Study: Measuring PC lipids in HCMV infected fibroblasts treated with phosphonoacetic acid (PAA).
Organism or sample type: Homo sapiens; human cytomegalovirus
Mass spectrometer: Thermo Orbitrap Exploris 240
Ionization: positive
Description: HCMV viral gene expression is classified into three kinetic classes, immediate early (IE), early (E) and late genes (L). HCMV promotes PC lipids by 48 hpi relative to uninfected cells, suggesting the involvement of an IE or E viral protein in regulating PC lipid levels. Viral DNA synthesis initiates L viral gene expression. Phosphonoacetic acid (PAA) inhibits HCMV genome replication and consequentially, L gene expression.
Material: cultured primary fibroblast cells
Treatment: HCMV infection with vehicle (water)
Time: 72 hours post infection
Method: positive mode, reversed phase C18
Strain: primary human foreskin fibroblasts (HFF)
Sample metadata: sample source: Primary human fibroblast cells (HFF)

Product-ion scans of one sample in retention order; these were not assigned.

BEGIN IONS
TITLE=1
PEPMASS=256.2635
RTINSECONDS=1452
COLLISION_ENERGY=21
256.263 100
194.009 12
188.927 1
52.081 1
119.921 1
120.909 1
71.949 1
END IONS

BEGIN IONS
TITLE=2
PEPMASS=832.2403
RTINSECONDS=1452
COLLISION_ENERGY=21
832.240 100
355.070 65
203.085 36
299.062 21
281.052 20
239.094 14
221.085 13
359.029 10
415.035 10
93.127 9
797.591 8
429.086 8
665.118 7
398.448 7
END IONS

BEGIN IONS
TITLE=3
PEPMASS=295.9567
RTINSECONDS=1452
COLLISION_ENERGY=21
207.186 100
90.977 50
125.107 48
295.956 28
64.078 23
253.217 17
END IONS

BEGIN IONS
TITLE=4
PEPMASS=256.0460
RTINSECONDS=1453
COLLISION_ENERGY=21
256.046 100
194.009 52
182.911 6
END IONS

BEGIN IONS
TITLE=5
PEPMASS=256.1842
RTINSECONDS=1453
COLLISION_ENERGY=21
256.184 100
194.009 16
150.053 2
209.041 2
55.045 2
END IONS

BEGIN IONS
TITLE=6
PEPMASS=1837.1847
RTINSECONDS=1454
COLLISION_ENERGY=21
1201.001 100
1378.502 83
551.290 81
396.876 80
686.967 77
210.303 76
566.803 75
686.774 67
END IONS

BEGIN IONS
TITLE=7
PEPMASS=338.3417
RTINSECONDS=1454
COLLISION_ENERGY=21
338.342 100
334.874 18
273.097 17
54.947 17
329.150 17
239.984 16
END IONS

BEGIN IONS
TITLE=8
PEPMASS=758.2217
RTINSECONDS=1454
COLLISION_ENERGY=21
758.221 100
299.062 29
415.036 15
429.088 14
359.028 13
355.070 13
281.052 13
503.106 12
239.095 7
221.085 6
225.043 6
167.055 5
149.045 5
341.019 4
END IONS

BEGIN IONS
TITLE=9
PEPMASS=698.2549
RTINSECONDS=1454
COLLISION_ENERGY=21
698.254 100
295.103 38
221.085 36
225.043 35
239.095 27
299.062 26
78.908 23
415.343 22
269.836 19
281.051 19
643.608 19
344.655 18
END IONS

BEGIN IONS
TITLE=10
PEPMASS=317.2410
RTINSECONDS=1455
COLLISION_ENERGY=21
102.128 100
299.163 40
138.870 30
89.047 30
85.067 30
168.843 29
END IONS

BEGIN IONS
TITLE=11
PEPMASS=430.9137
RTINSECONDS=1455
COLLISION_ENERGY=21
203.086 100
98.984 34
158.964 22
113.139 20
266.314 20
411.288 19
290.767 17
104.986 16
END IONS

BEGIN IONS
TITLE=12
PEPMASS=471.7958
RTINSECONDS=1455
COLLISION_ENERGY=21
205.243 100
119.961 97
284.286 94
244.042 92
135.108 90
200.103 86
364.441 86
244.023 78
132.902 77
END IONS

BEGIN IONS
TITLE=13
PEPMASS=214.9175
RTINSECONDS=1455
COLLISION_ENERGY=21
214.918 100
154.159 69
76.100 49
213.213 45
132.097 40
END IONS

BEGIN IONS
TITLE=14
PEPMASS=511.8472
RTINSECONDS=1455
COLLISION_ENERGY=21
398.485 100
145.097 98
97.883 96
310.836 94
END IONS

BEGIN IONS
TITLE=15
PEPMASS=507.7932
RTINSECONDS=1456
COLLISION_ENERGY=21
507.792 100
330.844 54
117.019 46
80.054 42
140.127 40
86.881 38
261.792 37
452.235 37
76.915 36
END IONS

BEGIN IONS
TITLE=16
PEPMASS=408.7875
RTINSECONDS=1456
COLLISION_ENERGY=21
318.793 100
408.789 78
354.736 38
203.191 36
149.086 36
183.185 35
98.876 35
65.032 32
END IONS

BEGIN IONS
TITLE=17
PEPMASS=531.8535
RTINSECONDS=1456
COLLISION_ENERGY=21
414.960 100
477.159 94
454.292 89
244.769 87
308.031 86
END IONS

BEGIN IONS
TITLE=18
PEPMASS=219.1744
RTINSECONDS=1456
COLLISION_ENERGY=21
219.174 100
203.085 29
202.066 11
153.100 7
55.033 6
141.895 6
60.079 6
END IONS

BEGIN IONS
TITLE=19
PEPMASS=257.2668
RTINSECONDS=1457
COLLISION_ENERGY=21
257.267 100
223.766 10
63.088 7
END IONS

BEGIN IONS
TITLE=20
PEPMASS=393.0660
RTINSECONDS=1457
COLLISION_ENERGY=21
248.914 100
393.065 85
149.023 81
202.066 68
64.944 48
67.049 42
END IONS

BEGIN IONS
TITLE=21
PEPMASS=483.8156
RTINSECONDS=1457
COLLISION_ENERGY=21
119.110 100
310.196 84
441.007 84
65.984 80
98.000 78
139.036 75
END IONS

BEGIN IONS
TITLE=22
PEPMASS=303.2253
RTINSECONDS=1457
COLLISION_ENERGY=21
203.085 100
102.128 48
81.970 18
242.815 18
63.906 17
END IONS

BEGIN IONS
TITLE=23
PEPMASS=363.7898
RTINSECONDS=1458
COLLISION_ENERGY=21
222.491 100
87.941 88
110.461 83
81.259 82
185.615 81
116.741 80
181.391 80
334.681 79
72.990 79
59.215 79
62.691 78
149.253 77
183.453 77
64.157 76
END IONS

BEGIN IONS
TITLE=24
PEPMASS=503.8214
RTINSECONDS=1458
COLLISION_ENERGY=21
203.087 100
312.034 21
280.900 19
440.011 19
93.921 19
266.720 19
162.909 18
339.921 18
343.911 17
143.056 17
386.204 16
END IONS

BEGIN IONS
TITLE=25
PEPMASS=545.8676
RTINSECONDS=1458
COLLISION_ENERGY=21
203.086 100
255.300 19
163.166 18
83.102 17
229.811 16
END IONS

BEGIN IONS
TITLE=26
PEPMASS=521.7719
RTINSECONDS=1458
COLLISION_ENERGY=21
203.085 100
476.178 21
98.131 19
288.989 18
440.433 17
178.210 17
159.901 16
END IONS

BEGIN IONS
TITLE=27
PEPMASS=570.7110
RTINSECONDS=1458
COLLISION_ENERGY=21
203.085 100
570.711 28
265.734 20
380.986 19
280.129 19
268.172 18
445.906 17
END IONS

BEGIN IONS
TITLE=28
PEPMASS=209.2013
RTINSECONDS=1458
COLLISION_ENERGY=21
209.201 100
71.103 2
END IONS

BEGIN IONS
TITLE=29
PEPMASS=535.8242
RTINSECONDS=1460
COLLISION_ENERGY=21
202.078 100
299.063 44
281.052 29
203.769 27
435.375 22
203.085 20
END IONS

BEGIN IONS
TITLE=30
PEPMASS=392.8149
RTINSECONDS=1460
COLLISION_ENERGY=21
202.078 100
149.023 73
167.034 40
302.821 25
392.815 22
376.855 22
374.346 22
189.132 22
341.934 21
72.089 19
279.876 18
69.069 18
108.961 17
END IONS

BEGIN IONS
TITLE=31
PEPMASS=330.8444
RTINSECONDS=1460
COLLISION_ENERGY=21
202.077 100
160.187 24
57.937 23
END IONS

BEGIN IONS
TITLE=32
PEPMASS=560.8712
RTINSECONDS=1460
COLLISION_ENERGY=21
202.078 100
158.964 41
424.900 30
299.053 25
132.041 22
285.073 22
469.696 21
70.982 21
323.195 20
181.158 20
251.116 19
267.705 19
END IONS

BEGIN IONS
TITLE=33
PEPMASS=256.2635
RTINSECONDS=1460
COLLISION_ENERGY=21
256.263 100
202.078 8
194.010 7
203.084 2
126.933 1
END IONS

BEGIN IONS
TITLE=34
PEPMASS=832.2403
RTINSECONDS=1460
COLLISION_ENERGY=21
832.240 100
355.070 51
202.078 25
299.061 14
281.052 9
221.085 8
203.085 7
429.089 7
415.037 6
225.043 6
159.021 6
505.181 5
611.046 5
88.941 5
END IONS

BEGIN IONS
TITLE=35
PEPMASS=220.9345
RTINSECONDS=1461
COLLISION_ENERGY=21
202.078 100
90.977 69
220.935 28
203.081 21
137.831 18
100.121 15
60.886 15
124.877 14
150.868 14
END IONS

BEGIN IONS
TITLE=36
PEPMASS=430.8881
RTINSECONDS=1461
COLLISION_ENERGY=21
202.078 100
203.082 32
98.984 26
119.043 22
229.902 21
202.218 19
167.829 19
156.859 18
73.026 17
END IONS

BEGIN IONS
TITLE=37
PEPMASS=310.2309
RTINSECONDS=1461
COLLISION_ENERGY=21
310.231 100
202.078 93
207.185 39
125.107 30
67.912 18
163.054 18
111.996 17
166.077 17
133.983 17
203.083 17
194.077 16
247.105 16
69.010 16
56.920 16
END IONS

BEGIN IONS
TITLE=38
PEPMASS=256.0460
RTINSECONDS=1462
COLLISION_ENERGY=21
256.046 100
203.085 83
194.009 70
201.149 9
END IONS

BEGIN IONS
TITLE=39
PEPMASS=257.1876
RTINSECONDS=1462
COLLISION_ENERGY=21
257.187 100
85.961 11
122.942 10
195.012 10
233.162 10
END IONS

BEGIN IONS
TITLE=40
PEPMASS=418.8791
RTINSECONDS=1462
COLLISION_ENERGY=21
379.083 100
308.265 99
259.796 97
282.905 89
353.931 85
377.371 84
310.691 82
END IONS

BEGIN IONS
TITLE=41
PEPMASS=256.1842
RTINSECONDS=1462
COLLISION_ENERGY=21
256.184 100
194.009 11
226.867 1
60.076 1
108.119 1
163.979 1
END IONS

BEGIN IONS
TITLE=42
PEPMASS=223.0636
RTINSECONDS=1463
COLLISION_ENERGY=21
223.064 100
149.023 18
END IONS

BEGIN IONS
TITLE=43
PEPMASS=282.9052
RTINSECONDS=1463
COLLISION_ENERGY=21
264.928 100
282.905 87
79.081 83
108.103 82
162.984 81
146.943 78
83.016 77
END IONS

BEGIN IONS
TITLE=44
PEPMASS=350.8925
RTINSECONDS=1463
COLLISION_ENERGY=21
309.943 100
350.893 41
308.935 28
236.877 23
147.062 21
201.070 21
263.266 20
327.819 19
251.051 19
END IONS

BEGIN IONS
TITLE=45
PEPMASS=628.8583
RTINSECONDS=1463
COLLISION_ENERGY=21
257.182 100
461.374 99
407.204 96
90.118 93
349.711 89
231.990 83
190.984 83
END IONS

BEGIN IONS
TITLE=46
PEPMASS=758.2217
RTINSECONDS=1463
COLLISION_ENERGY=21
758.221 100
299.062 35
415.038 19
359.029 16
429.090 14
355.069 14
503.107 11
281.052 9
221.084 6
149.045 6
167.055 5
225.043 5
239.095 5
341.018 4
END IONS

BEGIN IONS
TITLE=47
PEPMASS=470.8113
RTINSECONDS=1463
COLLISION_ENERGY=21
363.788 100
113.046 56
99.009 55
58.972 53
END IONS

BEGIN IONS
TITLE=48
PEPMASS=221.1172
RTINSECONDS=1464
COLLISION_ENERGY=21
221.117 100
90.977 28
189.936 7
69.071 7
END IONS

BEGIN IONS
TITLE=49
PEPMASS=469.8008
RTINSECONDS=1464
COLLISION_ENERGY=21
468.104 100
96.812 94
121.823 91
61.275 90
146.419 89
266.405 88
50.177 87
51.167 87
80.544 86
85.037 86
86.482 85
143.909 82
191.644 78
END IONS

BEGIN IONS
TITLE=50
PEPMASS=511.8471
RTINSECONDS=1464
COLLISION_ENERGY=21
203.085 100
78.947 24
491.792 20
262.104 20
406.129 20
471.091 19
118.012 18
256.860 17
END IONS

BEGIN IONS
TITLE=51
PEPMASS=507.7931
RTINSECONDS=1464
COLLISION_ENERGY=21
203.085 100
507.793 26
330.845 22
90.085 17
491.286 15
445.441 15
455.071 15
END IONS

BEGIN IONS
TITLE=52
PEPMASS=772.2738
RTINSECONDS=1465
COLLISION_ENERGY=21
203.085 100
772.273 49
286.014 20
221.085 19
354.768 17
216.937 16
381.691 15
END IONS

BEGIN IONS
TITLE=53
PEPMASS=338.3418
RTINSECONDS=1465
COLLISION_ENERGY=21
338.342 100
89.381 20
170.698 19
123.278 19
192.735 18
54.158 18
263.039 17
61.679 17
244.411 16
91.196 16
246.250 15
87.496 15
END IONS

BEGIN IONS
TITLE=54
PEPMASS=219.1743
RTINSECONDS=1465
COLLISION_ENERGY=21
219.174 100
194.047 7
141.158 6
END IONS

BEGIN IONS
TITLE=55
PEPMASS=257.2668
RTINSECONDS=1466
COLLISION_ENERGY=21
257.267 100
203.085 43
135.101 9
109.115 7
248.979 7
220.867 7
112.032 7
245.156 7
END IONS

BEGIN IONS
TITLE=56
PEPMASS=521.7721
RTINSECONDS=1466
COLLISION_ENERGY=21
203.085 100
330.845 27
378.971 14
135.005 13
END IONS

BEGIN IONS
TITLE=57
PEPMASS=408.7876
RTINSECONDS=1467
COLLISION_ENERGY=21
318.792 100
408.789 60
345.085 38
311.947 37
90.005 36
309.305 35
135.868 35
290.797 34
178.230 33
END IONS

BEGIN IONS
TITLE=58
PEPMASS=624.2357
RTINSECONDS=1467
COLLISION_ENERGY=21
624.239 100
295.104 75
239.095 65
293.203 39
409.340 38
499.971 33
147.057 32
75.921 32
END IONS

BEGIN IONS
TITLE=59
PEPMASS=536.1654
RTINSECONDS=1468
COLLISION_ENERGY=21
57.026 100
261.979 100
139.828 92
329.116 91
310.054 90
115.887 88
END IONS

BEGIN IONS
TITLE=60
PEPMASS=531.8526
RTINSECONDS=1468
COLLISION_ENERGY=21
144.680 100
94.184 94
210.997 94
295.091 93
96.568 92
91.560 92
119.265 90
311.551 90
82.266 88
64.830 88
114.455 86
162.215 84
429.482 84
164.778 81
END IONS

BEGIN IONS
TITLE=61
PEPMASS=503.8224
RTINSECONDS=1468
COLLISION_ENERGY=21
203.085 100
210.930 19
348.723 18
271.930 16
354.086 15
62.903 14
72.104 12
97.079 12
END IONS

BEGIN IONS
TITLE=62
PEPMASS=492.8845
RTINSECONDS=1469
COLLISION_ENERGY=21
102.128 100
158.964 54
492.883 36
132.104 18
127.044 17
385.967 17
60.078 16
68.960 16
52.930 15
180.892 15
END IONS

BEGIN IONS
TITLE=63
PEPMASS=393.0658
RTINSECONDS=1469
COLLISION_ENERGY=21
203.085 100
149.023 37
150.027 20
338.740 19
153.092 18
96.086 17
153.807 17
141.823 16
242.262 16
END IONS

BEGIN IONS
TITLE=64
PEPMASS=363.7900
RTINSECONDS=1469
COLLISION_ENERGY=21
229.193 100
78.002 87
62.925 84
260.239 75
160.033 74
END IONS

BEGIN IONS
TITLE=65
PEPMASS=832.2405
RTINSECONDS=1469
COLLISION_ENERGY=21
832.240 100
355.069 37
203.086 25
281.051 12
299.062 11
415.036 7
624.774 6
221.085 6
130.081 5
122.926 5
239.095 5
158.038 5
683.705 5
327.926 5
END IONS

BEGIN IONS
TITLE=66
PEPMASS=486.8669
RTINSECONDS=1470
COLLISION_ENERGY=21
203.085 100
357.289 14
400.224 14
324.798 13
END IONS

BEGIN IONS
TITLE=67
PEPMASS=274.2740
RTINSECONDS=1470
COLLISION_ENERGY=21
274.274 100
52.957 11
84.010 10
END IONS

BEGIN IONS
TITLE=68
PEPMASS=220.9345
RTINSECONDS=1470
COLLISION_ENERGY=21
203.086 100
90.977 73
54.073 22
75.912 21
175.113 20
90.971 20
90.912 19
199.083 19
END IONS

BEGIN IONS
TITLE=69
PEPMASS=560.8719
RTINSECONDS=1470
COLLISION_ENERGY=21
203.085 100
158.964 23
142.438 14
73.840 14
140.473 14
101.243 14
132.391 14
143.997 13
93.370 13
190.528 13
84.750 12
130.432 12
END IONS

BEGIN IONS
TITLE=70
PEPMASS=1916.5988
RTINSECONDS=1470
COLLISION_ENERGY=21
203.086 100
689.606 19
1291.290 18
960.749 18
1057.167 18
1077.612 17
429.724 17
1070.469 17
218.621 16
597.100 15
207.760 15
152.161 14
END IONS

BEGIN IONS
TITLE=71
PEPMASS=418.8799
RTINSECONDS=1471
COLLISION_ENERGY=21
418.879 100
183.522 81
100.776 80
57.628 75
58.429 72
111.502 70
260.433 69
161.356 64
163.168 62
END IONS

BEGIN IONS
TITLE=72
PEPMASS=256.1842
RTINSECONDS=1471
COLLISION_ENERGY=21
256.184 100
194.009 15
121.925 2
185.199 2
164.068 2
203.071 2
END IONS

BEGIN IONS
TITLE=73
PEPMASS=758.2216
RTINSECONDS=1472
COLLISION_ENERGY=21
758.221 100
299.062 37
359.028 16
429.088 15
355.070 15
202.078 14
281.051 12
415.037 12
503.107 10
221.084 8
239.095 7
167.055 6
225.043 5
149.045 5
END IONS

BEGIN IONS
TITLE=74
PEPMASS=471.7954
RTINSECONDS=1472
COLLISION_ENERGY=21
202.078 100
131.203 28
171.337 27
143.938 24
358.630 24
97.193 24
76.307 24
130.355 23
338.913 23
74.162 23
107.622 22
END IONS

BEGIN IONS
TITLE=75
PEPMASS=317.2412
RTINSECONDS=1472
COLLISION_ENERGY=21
202.077 100
102.128 39
299.161 18
203.088 15
80.961 15
END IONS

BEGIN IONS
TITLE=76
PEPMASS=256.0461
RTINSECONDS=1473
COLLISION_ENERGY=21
256.046 100
194.009 74
202.078 34
184.889 9
254.215 9
230.193 9
183.948 8
170.854 8
198.071 8
223.857 7
50.972 7
END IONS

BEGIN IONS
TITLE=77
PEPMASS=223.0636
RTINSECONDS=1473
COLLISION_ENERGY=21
223.064 100
202.078 80
189.882 16
99.901 14
END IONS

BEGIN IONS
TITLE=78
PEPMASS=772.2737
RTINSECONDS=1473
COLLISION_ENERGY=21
202.078 100
772.273 34
143.813 19
487.498 18
350.305 18
284.233 18
712.874 17
359.802 17
472.051 16
144.864 15
END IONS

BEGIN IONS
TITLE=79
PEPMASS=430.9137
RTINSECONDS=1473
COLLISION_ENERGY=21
202.078 100
158.964 31
208.952 21
103.995 17
240.990 16
60.998 16
68.076 14
END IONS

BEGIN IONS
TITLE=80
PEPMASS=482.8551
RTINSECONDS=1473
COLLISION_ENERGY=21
202.078 100
80.948 23
265.008 23
203.084 21
336.138 21
190.807 21
275.211 21
339.080 21
201.987 19
307.312 19
120.903 18
65.055 18
465.825 18
END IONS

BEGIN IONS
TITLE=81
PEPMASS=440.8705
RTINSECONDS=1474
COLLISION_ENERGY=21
203.085 100
408.261 13
165.160 12
335.695 11
341.804 11
182.978 11
322.763 10
142.975 10
END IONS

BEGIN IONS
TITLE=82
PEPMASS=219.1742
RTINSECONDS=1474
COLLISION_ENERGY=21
219.174 100
203.086 45
69.091 6
91.919 6
91.099 5
END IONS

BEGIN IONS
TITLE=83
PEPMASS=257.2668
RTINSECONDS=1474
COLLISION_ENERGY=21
257.267 100
203.085 66
51.986 9
216.007 8
64.057 7
END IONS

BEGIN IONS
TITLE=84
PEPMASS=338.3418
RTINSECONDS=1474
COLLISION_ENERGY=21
338.342 100
164.126 19
138.879 17
141.847 17
51.929 17
92.874 16
END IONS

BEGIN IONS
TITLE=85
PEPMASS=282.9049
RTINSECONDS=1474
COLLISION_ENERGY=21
203.085 100
162.151 14
233.742 14
127.115 13
118.047 13
END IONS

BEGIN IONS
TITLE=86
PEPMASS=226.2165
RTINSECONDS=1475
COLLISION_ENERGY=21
226.217 100
203.085 68
154.159 29
90.977 11
100.112 11
END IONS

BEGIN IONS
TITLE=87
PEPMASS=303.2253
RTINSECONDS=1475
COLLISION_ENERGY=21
102.128 100
219.213 35
177.009 35
96.117 33
133.175 33
182.807 32
139.959 31
END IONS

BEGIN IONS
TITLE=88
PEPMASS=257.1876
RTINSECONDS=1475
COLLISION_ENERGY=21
257.188 100
177.169 13
195.867 12
155.810 11
END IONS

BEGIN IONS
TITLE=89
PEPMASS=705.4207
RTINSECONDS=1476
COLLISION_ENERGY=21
203.086 100
475.390 18
601.456 14
109.069 13
END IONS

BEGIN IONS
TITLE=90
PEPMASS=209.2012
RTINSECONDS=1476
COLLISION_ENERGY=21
209.201 100
203.085 19
63.960 2
49.994 2
END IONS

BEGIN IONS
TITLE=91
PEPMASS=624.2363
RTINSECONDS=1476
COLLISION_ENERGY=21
203.085 100
221.085 29
295.103 24
624.232 20
70.963 17
239.095 16
561.292 14
232.007 14
82.894 14
183.923 13
90.112 13
350.277 13
101.903 13
360.822 13
END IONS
